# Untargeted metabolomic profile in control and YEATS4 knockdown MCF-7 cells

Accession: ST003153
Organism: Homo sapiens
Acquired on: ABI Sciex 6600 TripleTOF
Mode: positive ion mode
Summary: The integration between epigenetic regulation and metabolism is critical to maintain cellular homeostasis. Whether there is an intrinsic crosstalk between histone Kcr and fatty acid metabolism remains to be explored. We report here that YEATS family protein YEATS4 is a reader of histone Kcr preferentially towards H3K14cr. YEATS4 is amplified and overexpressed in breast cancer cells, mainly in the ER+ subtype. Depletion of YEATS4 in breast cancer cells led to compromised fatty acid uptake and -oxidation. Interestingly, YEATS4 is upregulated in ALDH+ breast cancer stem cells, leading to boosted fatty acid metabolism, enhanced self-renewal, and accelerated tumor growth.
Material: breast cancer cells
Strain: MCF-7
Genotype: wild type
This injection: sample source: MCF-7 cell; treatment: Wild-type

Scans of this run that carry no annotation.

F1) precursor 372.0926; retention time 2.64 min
strong (>30%): 85.030
medium (5-30%): 60.084 136.065
weak (<5%): 144.103 211.214 313.250

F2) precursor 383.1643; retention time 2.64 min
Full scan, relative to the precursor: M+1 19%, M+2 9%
strong (>30%): 85.030 100.077 136.064 372.323
medium (5-30%): 97.031 132.048 211.214 313.250
weak (<5%): 47.965 57.073 60.084 81.075 83.088 84.868 90.039 92.057 108.020 114.076 119.041 131.142 134.068 137.069 143.024 144.103 188.072 191.027 208.111 229.219 237.005 247.107 268.118 269.116 270.119 289.050 371.185 372.103

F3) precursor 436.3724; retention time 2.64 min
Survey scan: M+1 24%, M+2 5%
strong (>30%): 436.371
medium (5-30%): 86.097 125.003 184.079
weak (<5%): 56.050 60.085 71.076 80.977 87.102 98.983 136.070 166.063 185.083 186.087 359.236

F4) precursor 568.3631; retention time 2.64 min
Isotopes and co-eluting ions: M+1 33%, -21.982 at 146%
strong (>30%): 125.003 184.075 436.368
medium (5-30%): 60.079 86.097 233.114 568.363
weak (<5%): 80.936 139.183 154.945 166.074 205.830 253.767 319.045 363.974 374.988 417.710 418.017 419.363 420.034 420.815 421.184 425.269 425.916 428.277 428.658 430.353 430.931 436.195 438.243 459.420 509.290 510.321 550.345 559.612 564.029

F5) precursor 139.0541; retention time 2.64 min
strong (>30%): 50.030 67.032 82.043 83.044 94.041 95.048 111.041 112.044 119.039 121.053 122.029 139.054
medium (5-30%): 42.036 45.017 55.032 56.025 57.961 60.072 61.076 65.016 65.940 67.971 68.883 68.985 70.031 79.038 85.029 92.029 96.052 97.104 98.086 103.034 105.033 109.074 110.032 135.872

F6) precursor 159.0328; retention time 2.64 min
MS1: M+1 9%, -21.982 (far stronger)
strong (>30%): 76.930 130.072
medium (5-30%): 40.059 42.036 43.062 44.053 45.014 49.921 58.965 61.032 62.905 63.062 64.029 65.978 70.069 74.908 82.055 95.067 103.054 106.048 112.044 112.994 113.952 114.075 115.054 117.059 118.840 119.068 121.041 127.959 129.949 131.071 132.080 139.057 142.068 142.864

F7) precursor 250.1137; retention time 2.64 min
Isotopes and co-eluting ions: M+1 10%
strong (>30%): 114.070
medium (5-30%): 44.051
weak (<5%): 86.074

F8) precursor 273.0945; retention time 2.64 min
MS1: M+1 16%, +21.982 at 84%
strong (>30%): 137.049
medium (5-30%): 114.070
weak (<5%): 119.039 136.064

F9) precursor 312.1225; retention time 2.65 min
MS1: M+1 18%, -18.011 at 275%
strong (>30%): 136.065 137.049
weak (<5%): 52.075 53.920 59.050 63.933 71.017 75.013 80.949 87.978 99.025 110.043 114.066 119.033 129.056 135.043 150.050 159.048 175.137 185.826 188.163 208.054 210.125 211.239 211.940 212.095 229.960 230.792 231.037 232.227 233.204 234.916 247.023 249.132 287.978 309.662

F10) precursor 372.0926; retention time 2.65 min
strong (>30%): 85.031 136.065
medium (5-30%): 60.082
weak (<5%): 144.103 191.021 193.003 211.214 313.248

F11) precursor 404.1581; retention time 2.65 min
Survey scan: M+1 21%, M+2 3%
strong (>30%): 136.067
medium (5-30%): 268.114

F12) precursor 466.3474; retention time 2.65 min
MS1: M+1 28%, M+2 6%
strong (>30%): 104.111 136.067 466.353
medium (5-30%): 86.100 181.035 240.099 268.111
weak (<5%): 60.082 71.075 111.119 114.898 119.039 125.005 133.049 166.061 184.079 294.325 448.333

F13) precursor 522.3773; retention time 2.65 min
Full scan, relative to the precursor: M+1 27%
strong (>30%): 184.079
weak (<5%): 86.097 522.370

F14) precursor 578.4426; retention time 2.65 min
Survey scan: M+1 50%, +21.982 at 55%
strong (>30%): 184.079
medium (5-30%): 522.376 578.438
weak (<5%): 60.083 86.099 104.109 339.316 504.360 560.443

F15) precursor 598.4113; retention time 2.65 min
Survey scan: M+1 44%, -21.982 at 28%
strong (>30%): 104.109 184.077 598.415
medium (5-30%): 114.070 125.006 578.435 580.390 594.547
weak (<5%): 86.094 136.054 143.822 178.054 258.077 295.182 302.896 306.758 308.204 338.791 343.661 347.138 366.739 373.919 421.423 422.009 422.720 424.696 425.872 426.923 428.338 429.791 438.029 439.197 463.232 481.454 507.123 560.440

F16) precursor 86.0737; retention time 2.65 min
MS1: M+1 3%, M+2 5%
strong (>30%): 46.921 48.025 49.937 56.048 56.913 57.965 58.069 64.077 67.930 68.049 70.041 71.064 74.096 74.929 76.915 77.056 77.937 79.046

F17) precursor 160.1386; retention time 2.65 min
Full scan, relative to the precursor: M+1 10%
strong (>30%): 57.034 101.063
weak (<5%): 42.035 60.085 86.103 114.041 130.074

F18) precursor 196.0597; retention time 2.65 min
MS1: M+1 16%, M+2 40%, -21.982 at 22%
strong (>30%): 43.974 45.035 56.052 57.036 59.061 60.054 70.067 73.031 82.071 96.089 101.063 109.079 118.068 132.019 133.852 134.105 136.065 137.049 138.046 139.145 142.131 142.947 143.820 147.167 150.089 151.977 152.147 153.081 153.191 154.053 164.048 165.177 166.021 168.159 168.977 169.824

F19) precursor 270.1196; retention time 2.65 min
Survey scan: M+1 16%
strong (>30%): 136.065 137.071
medium (5-30%): 138.068

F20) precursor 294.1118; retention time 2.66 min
strong (>30%): 136.065
medium (5-30%): 113.043 137.069
weak (<5%): 69.027 73.031 76.111 80.949 82.945 86.010 87.025 89.059 97.030 99.025 111.029 115.017 119.038 130.144 138.076 141.043 149.964 157.054 159.059 179.112 181.017 184.839 185.204 186.904 188.130 190.856 196.771 197.076 254.052 261.268 264.836 271.010 294.116

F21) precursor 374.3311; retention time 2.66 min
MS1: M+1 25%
strong (>30%): 85.029 136.064
medium (5-30%): 60.084 82.951 86.034 87.035 110.973 114.077 115.050 137.071 138.076 157.047 185.065 188.848 189.991 193.025 199.116 221.007 225.975 235.811 235.951 242.767 243.142 244.964 267.727 275.097 277.878 284.061 285.055 285.292 285.867 286.109 287.232 309.219 356.880 372.803

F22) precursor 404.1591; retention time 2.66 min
strong (>30%): 136.065
medium (5-30%): 268.114

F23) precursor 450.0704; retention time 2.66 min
strong (>30%): 136.065
medium (5-30%): 268.116
weak (<5%): 114.074 119.041 450.067

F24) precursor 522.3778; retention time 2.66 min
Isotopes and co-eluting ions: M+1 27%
strong (>30%): 184.079
weak (<5%): 86.099 504.364 522.370

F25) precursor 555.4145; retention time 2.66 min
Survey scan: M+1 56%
strong (>30%): 184.079
medium (5-30%): 522.370
weak (<5%): 86.098 504.361

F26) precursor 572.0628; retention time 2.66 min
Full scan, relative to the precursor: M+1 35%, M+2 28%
strong (>30%): 136.064
medium (5-30%): 65.034 83.086 104.108 119.041 127.018 137.064 163.909 184.085 234.991 259.099 262.044 304.964 329.987 332.758 339.327 341.014 344.110 358.970 380.185 382.971 383.756 400.981 409.783 411.105 412.716 459.936 496.104 497.482 527.280 532.158 536.110 536.215 549.416 554.054 570.446

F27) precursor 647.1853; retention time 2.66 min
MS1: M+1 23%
strong (>30%): 136.067 512.129
medium (5-30%): 184.083 189.854 191.235 191.859 215.032 282.819 295.337 312.271 339.086 347.924 359.141 365.338 373.824 398.003 404.902 410.672 433.514 435.961 447.352 466.718 503.780 511.147 531.390 580.530 582.997 591.611 626.650 629.464
weak (<5%): 435.811 436.830 437.808 438.103 439.071 441.084

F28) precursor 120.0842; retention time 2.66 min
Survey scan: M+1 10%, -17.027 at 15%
strong (>30%): 77.045 78.014 93.031 102.093 103.060
medium (5-30%): 40.007 41.942 43.019 45.057 46.962 49.068 52.020 53.037 56.050 58.069 58.916 60.050 61.035 61.940 63.091 65.044 66.025 67.046 72.070 72.963 74.100 74.964 80.953 82.048 84.082 88.030 91.049 92.049 97.972 102.928 104.098

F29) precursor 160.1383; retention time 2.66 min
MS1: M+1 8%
strong (>30%): 57.035 101.063
weak (<5%): 56.050 60.082 86.103 114.039

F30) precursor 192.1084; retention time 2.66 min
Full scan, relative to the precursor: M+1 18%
strong (>30%): 57.036 91.054 101.063 103.058 119.033 120.086
medium (5-30%): 43.018 49.064 71.049 104.943 109.912 128.049 129.049 130.925 131.121 132.925 136.047 137.852 142.873 145.953 146.062 146.809 147.027 148.049 149.053 150.040 150.176 151.083 153.147 157.080 160.156 166.010 166.193 168.981 172.084 172.198
